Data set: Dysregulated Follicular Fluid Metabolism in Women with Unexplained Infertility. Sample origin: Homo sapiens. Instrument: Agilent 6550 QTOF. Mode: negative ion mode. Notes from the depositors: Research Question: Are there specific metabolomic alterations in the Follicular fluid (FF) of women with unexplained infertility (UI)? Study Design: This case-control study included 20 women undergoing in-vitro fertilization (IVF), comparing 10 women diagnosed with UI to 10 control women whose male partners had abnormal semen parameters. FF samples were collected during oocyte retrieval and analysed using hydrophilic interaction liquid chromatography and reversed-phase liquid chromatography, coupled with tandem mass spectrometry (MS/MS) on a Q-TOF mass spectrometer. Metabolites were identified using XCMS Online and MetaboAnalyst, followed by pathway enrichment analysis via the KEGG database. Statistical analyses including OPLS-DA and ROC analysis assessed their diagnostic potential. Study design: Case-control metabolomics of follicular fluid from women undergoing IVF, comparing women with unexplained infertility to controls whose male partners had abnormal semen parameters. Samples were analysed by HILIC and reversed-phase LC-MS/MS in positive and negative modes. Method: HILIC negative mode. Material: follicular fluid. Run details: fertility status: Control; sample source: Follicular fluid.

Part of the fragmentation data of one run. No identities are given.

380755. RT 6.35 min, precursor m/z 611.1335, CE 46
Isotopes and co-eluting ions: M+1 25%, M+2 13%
{"ions": {"105.9933": 72, "112.0321": 95, "119.9657": 53, "125.0297": 66, "127.0474": 73, "128.0318": 466, "141.0630": 92, "143.0422": 1000, "146.0410": 85, "148.0325": 36, "153.0620": 60, "154.0661": 37, "155.0786": 73, "160.0028": 214, "161.0077": 42, "167.0427": 81, "167.0793": 37, "169.0087": 62, "169.0568": 50, "177.0238": 70, "178.0521": 39, "179.0414": 416, "181.0608": 53, "185.0518": 138, "197.0479": 76, "198.0230": 37, "198.0825": 58, "208.9105": 51, "210.0828": 285, "211.0622": 50, "254.0714": 130, "272.0836": 72, "275.0031": 48, "303.9871": 36, "306.0680": 136, "387.9775": 40}}

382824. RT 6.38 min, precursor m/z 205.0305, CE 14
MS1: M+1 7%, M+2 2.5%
{"ions": {"111.0054": 1000, "112.0097": 108, "115.0172": 43, "125.8675": 40, "128.9923": 34, "143.0315": 37, "145.0097": 74, "166.8641": 58}}

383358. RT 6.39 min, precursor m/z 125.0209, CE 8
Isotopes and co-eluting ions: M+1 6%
{"ions": {"114.5031": 357, "125.0183": 1000}}

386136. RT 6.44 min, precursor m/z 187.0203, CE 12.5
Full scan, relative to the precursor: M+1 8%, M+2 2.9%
{"ions": {"100.9430": 119, "115.0364": 139, "125.0215": 1000, "126.0213": 127, "129.9312": 76, "131.0254": 207, "143.0241": 124, "146.0196": 208, "147.0218": 91, "168.8577": 57, "170.8578": 30, "171.0254": 65}}

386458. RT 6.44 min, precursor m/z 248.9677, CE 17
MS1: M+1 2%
{"ions": {"105.0026": 16, "111.0053": 16, "120.9743": 15, "123.0709": 21, "129.9114": 10, "132.9931": 24, "134.0376": 13, "149.0935": 7, "154.9404": 8, "154.9917": 18, "160.9970": 37, "161.0279": 7, "162.9960": 41, "163.0228": 37, "167.0257": 17, "178.8562": 21, "186.9790": 18, "188.9936": 42, "191.0288": 10, "207.0298": 12, "248.9669": 1000}}

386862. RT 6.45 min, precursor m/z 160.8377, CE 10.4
{"ions": {"102.9391": 308, "116.9187": 331, "118.0262": 1000, "118.9986": 211, "119.0214": 198, "125.8636": 82, "143.8848": 89, "145.8869": 190, "146.9673": 191, "160.8358": 794}}

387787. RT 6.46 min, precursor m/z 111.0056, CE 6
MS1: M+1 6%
{"ions": {"111.0042": 1000, "111.0385": 288}}

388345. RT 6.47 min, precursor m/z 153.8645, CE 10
{"ions": {"111.0030": 53, "116.9074": 48, "118.8951": 326, "120.8930": 230, "136.9350": 118, "138.9160": 78, "138.9381": 27, "139.8866": 85, "153.8618": 1000}}

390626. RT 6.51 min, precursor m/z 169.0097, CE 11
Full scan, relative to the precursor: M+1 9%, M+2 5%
{"ions": {"104.9883": 49, "118.0358": 58, "124.0106": 254, "125.0193": 1000, "126.0238": 293, "132.8680": 219, "134.0309": 73, "134.8605": 701, "136.8520": 134, "138.0255": 38, "169.0119": 289}}

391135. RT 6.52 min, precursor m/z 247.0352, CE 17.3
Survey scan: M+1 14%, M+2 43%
{"ions": {"108.9822": 67, "111.0056": 701, "116.9936": 245, "120.0423": 101, "123.0242": 260, "125.8694": 427, "129.0516": 343, "130.0932": 155, "133.0334": 117, "134.0358": 620, "139.0434": 195, "158.9993": 1000, "159.0218": 123, "162.0768": 617, "163.9871": 206, "169.0665": 153, "175.0268": 395, "176.8496": 171, "177.1374": 154, "177.8468": 433, "185.1008": 234, "189.8276": 181, "190.0916": 356, "192.8087": 251, "192.9607": 515, "211.9143": 646, "218.9660": 616, "218.9966": 58, "227.0091": 125, "230.9848": 467, "235.9822": 245, "241.9199": 143}}

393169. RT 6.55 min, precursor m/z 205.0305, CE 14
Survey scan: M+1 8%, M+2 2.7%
{"ions": {"100.0418": 52, "101.0168": 60, "111.0050": 1000, "112.0089": 95, "115.0326": 35, "143.0293": 128, "188.9986": 47}}

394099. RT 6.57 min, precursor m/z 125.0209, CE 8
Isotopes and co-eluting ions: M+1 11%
{"ions": {"124.9901": 416, "125.0211": 1000}}

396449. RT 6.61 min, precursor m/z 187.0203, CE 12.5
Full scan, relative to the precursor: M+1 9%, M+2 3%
{"ions": {"100.0425": 119, "100.9996": 347, "102.0515": 39, "111.0750": 238, "116.0395": 524, "119.0320": 140, "125.0206": 910, "126.0236": 468, "130.0856": 183, "131.0096": 409, "143.0215": 183, "145.0063": 198, "146.0018": 228, "146.0210": 1000, "162.0524": 282, "187.0195": 327}}

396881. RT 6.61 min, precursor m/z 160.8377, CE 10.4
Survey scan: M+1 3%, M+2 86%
{"ions": {"118.0263": 436, "118.1081": 22, "134.9681": 95, "135.0496": 45, "136.0096": 43, "145.8847": 229, "160.8383": 1000}}

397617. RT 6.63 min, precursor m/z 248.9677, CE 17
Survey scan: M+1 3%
{"ions": {"114.0376": 6, "120.0037": 12, "120.0417": 24, "123.0018": 15, "125.0214": 43, "134.0397": 49, "138.9806": 16, "150.0558": 39, "175.0423": 25, "178.8528": 32, "179.8514": 59, "186.0195": 28, "191.0508": 19, "201.8324": 21, "205.9959": 26, "208.8881": 13, "212.9642": 8, "231.9918": 27, "235.0053": 22, "248.9667": 1000}}

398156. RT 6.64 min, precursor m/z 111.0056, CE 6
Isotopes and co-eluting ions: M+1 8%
{"ions": {"104.1304": 394, "111.0053": 1000}}

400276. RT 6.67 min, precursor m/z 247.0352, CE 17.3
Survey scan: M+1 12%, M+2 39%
{"ions": {"105.0276": 574, "131.1158": 311, "132.0407": 678, "134.0432": 829, "135.0047": 580, "161.0500": 487, "162.0117": 329, "167.0098": 1000, "170.1542": 98, "172.9962": 625, "175.0181": 554, "175.0396": 525, "178.8515": 409, "187.0315": 446, "192.9635": 283, "199.9867": 747, "206.1490": 411, "211.0370": 574, "229.0018": 458, "229.0228": 395}}

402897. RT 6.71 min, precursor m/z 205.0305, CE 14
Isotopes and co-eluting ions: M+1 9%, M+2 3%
{"ions": {"100.0076": 40, "101.0235": 36, "109.0278": 37, "111.0050": 1000, "112.0088": 144, "113.0063": 42, "119.0064": 33, "119.0282": 58, "129.0160": 45, "144.0394": 43, "150.8622": 31, "160.8357": 170, "170.8786": 42, "188.9746": 56}}

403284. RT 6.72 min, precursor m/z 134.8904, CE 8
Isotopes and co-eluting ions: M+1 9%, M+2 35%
{"ions": {"100.9240": 298, "101.9211": 120, "107.0250": 117, "134.8907": 1000}}

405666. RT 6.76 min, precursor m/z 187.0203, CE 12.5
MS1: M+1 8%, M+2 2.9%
{"ions": {"100.0466": 129, "100.0675": 131, "102.0409": 188, "125.0190": 1000, "126.0238": 212, "127.0299": 117, "143.0296": 196, "145.0902": 213, "146.0018": 179, "146.0228": 158, "160.9970": 54, "161.0323": 190, "163.0267": 91, "168.8304": 83, "169.0035": 148}}

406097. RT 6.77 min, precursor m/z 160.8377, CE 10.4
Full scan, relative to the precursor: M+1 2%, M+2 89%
{"ions": {"102.9963": 74, "115.9906": 85, "118.0251": 844, "119.0130": 329, "119.0298": 625, "147.8888": 96, "160.8382": 1000}}

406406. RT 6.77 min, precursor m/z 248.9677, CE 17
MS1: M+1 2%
{"ions": {"106.9777": 6, "108.0356": 21, "124.0000": 35, "128.0495": 16, "133.0358": 31, "138.9875": 6, "147.1653": 7, "162.8349": 19, "164.0246": 36, "176.8501": 11, "178.1170": 43, "178.9726": 16, "179.8531": 18, "191.0529": 11, "194.9469": 12, "221.0410": 16, "233.0026": 18, "248.9666": 1000}}

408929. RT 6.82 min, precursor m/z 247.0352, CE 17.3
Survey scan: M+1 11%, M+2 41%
{"ions": {"109.0658": 138, "111.0053": 624, "128.1646": 1000, "139.1094": 426, "151.0437": 456, "160.0353": 270, "161.0204": 424, "161.9970": 221, "162.0148": 158, "163.0101": 430, "171.0229": 383, "177.8384": 730, "177.8555": 787, "178.0282": 193, "200.9893": 589, "201.9913": 245, "206.8298": 153, "217.0429": 361, "217.9827": 295, "227.9281": 432}}

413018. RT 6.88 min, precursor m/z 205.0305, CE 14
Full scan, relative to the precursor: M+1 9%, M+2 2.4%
{"ions": {"101.0044": 57, "106.0277": 120, "110.9620": 62, "111.0057": 1000, "112.0105": 281, "113.0059": 166, "115.0388": 101, "121.0286": 49, "125.8717": 61, "133.0455": 69, "134.0192": 40, "143.0135": 85, "143.0296": 121, "163.0936": 37, "165.0739": 38, "174.0046": 43, "192.0263": 95}}

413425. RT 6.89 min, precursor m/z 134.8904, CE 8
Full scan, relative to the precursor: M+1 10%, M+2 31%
{"ions": {"100.9218": 204, "134.8900": 1000}}

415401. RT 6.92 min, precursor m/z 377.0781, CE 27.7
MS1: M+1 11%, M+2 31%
{"ions": {"101.0203": 794, "107.0351": 161, "110.0572": 141, "113.0196": 555, "114.0082": 234, "119.0306": 841, "123.0048": 54, "126.9835": 35, "134.0192": 91, "143.0298": 75, "145.9975": 110, "147.0010": 171, "149.0425": 125, "161.0415": 303, "163.0535": 85, "176.9907": 44, "200.9974": 101, "215.0244": 79, "217.0429": 30, "222.1460": 144, "230.8973": 96, "263.0432": 109, "270.0368": 128, "287.8278": 85, "303.1115": 46, "312.9717": 124, "331.1745": 54, "341.1006": 1000, "343.1899": 93, "377.0806": 60}}

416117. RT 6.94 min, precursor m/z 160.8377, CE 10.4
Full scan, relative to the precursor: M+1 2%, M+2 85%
{"ions": {"118.0276": 552, "121.0252": 207, "123.0126": 45, "143.8848": 125, "145.8879": 32, "160.8387": 1000}}

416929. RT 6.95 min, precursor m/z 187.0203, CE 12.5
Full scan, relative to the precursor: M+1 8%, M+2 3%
{"ions": {"100.0457": 106, "102.0374": 59, "115.0216": 110, "115.0367": 268, "116.0131": 58, "119.0333": 262, "125.0212": 1000, "126.0199": 435, "127.0465": 237, "143.0261": 126, "144.0353": 108, "145.0273": 92, "146.0190": 409, "148.0071": 292, "152.8964": 219, "173.0414": 66, "174.0506": 99}}

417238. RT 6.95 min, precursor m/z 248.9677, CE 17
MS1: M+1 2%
{"ions": {"101.0025": 18, "101.0686": 9, "112.0065": 42, "118.0247": 20, "121.0287": 13, "134.0345": 20, "139.0888": 14, "149.0500": 7, "154.9404": 13, "169.0478": 9, "175.0355": 49, "176.0361": 11, "178.8511": 22, "178.9866": 9, "229.9881": 39, "232.0574": 13, "234.9144": 19, "248.9672": 1000}}

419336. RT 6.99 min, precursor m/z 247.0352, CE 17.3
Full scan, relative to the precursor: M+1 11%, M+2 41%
{"ions": {"101.0233": 760, "111.0019": 827, "113.0211": 662, "119.0139": 905, "124.0038": 937, "125.0296": 474, "125.8706": 536, "130.8726": 324, "132.0394": 791, "133.0093": 291, "143.0262": 504, "162.9958": 1000, "174.8692": 184, "178.8561": 402, "192.0263": 307, "199.8339": 231, "207.9842": 843, "214.9652": 323, "220.0698": 588, "228.0017": 507}}

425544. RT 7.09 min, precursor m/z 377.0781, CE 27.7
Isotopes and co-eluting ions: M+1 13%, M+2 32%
{"ions": {"101.0204": 1000, "113.0212": 872, "117.0506": 305, "119.0279": 316, "122.0469": 299, "143.0261": 78, "179.8168": 485, "180.0589": 224, "194.9858": 431, "197.0332": 102, "202.0467": 618, "202.9175": 380, "214.9346": 167, "225.0773": 389, "258.0427": 103, "278.1417": 207, "280.0085": 66, "288.1392": 189, "300.0007": 234, "304.1824": 74, "319.0158": 146, "330.3496": 111, "330.9701": 335, "340.9194": 241, "341.0930": 131, "377.0746": 139}}

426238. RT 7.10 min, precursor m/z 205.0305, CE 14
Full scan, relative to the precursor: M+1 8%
{"ions": {"111.0052": 1000, "111.9853": 33, "112.0097": 106, "143.0340": 120, "150.0136": 93, "177.0169": 88}}

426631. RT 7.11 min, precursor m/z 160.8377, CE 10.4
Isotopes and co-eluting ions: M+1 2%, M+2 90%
{"ions": {"118.0254": 428, "119.0299": 133, "160.8371": 1000}}

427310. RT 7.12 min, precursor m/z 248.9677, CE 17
{"ions": {"108.0392": 25, "119.9997": 45, "121.9599": 26, "137.0106": 33, "137.0229": 10, "143.0093": 15, "143.9934": 13, "154.9823": 35, "162.0192": 10, "170.0319": 43, "175.0350": 11, "177.0307": 7, "178.9752": 17, "179.8586": 8, "187.0744": 18, "203.8259": 19, "212.9284": 22, "228.9122": 26, "229.9987": 14, "231.9422": 21, "233.0504": 17, "243.0639": 9, "248.9669": 1000}}

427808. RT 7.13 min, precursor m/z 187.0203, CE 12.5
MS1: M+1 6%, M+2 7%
{"ions": {"100.0737": 224, "113.9366": 212, "116.0731": 166, "119.0216": 341, "121.9927": 268, "125.0180": 1000, "125.0524": 211, "125.0874": 244, "129.0160": 345, "142.9387": 360, "144.0268": 198, "146.0018": 437, "146.0213": 469, "146.0406": 119, "168.8607": 806, "168.9889": 244, "187.0197": 502}}

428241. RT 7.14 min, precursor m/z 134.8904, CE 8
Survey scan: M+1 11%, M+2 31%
{"ions": {"100.9225": 240, "101.9180": 38, "108.0345": 70, "134.8904": 1000}}

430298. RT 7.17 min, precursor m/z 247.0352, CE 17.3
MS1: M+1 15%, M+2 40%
{"ions": {"105.0319": 398, "118.9987": 874, "119.0138": 173, "132.9937": 355, "161.0323": 176, "174.8498": 125, "174.9889": 200, "175.0417": 521, "176.8548": 1000, "210.9670": 320, "214.7943": 372}}

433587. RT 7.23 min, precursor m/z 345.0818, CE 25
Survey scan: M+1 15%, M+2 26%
{"ions": {"107.0382": 87, "111.0053": 96, "118.0245": 79, "119.0123": 801, "120.0115": 83, "121.0094": 160, "155.9824": 112, "181.0485": 125, "187.0521": 173, "195.0757": 170, "200.0259": 103, "202.0501": 114, "206.1101": 130, "209.0186": 79, "209.0497": 116, "211.0472": 142, "215.1848": 101, "225.0398": 75, "229.0344": 200, "237.0414": 234, "238.0416": 101, "243.0639": 84, "245.0896": 216, "248.9629": 252, "253.0313": 311, "254.0368": 217, "260.9865": 134, "264.9967": 114, "266.9644": 100, "288.0184": 82, "289.8237": 128, "291.0996": 163, "296.6807": 122, "305.9852": 118, "328.0752": 92, "345.0829": 1000}}

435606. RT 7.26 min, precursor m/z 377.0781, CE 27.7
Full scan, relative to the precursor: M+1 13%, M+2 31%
{"ions": {"101.0216": 894, "113.0169": 1000, "114.0133": 201, "119.0125": 468, "119.0315": 558, "123.9880": 146, "127.8684": 82, "129.0081": 112, "131.0363": 199, "146.0228": 160, "149.0382": 202, "159.0545": 112, "161.0368": 252, "164.0030": 210, "166.8547": 183, "179.0286": 416, "179.0472": 113, "186.0507": 154, "195.0052": 216, "204.8264": 203, "210.9915": 196, "221.0368": 292, "221.0626": 399, "223.0498": 97, "224.0303": 251, "227.9176": 148, "237.1455": 188, "244.0090": 105, "254.1370": 72, "270.0482": 160, "270.1973": 189, "275.2346": 111, "277.7817": 105, "292.0294": 242, "294.9849": 314, "313.1565": 219}}

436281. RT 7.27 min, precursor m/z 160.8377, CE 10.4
{"ions": {"118.0252": 528, "119.0259": 80, "120.0418": 58, "132.0273": 131, "145.8881": 281, "160.8360": 1000}}
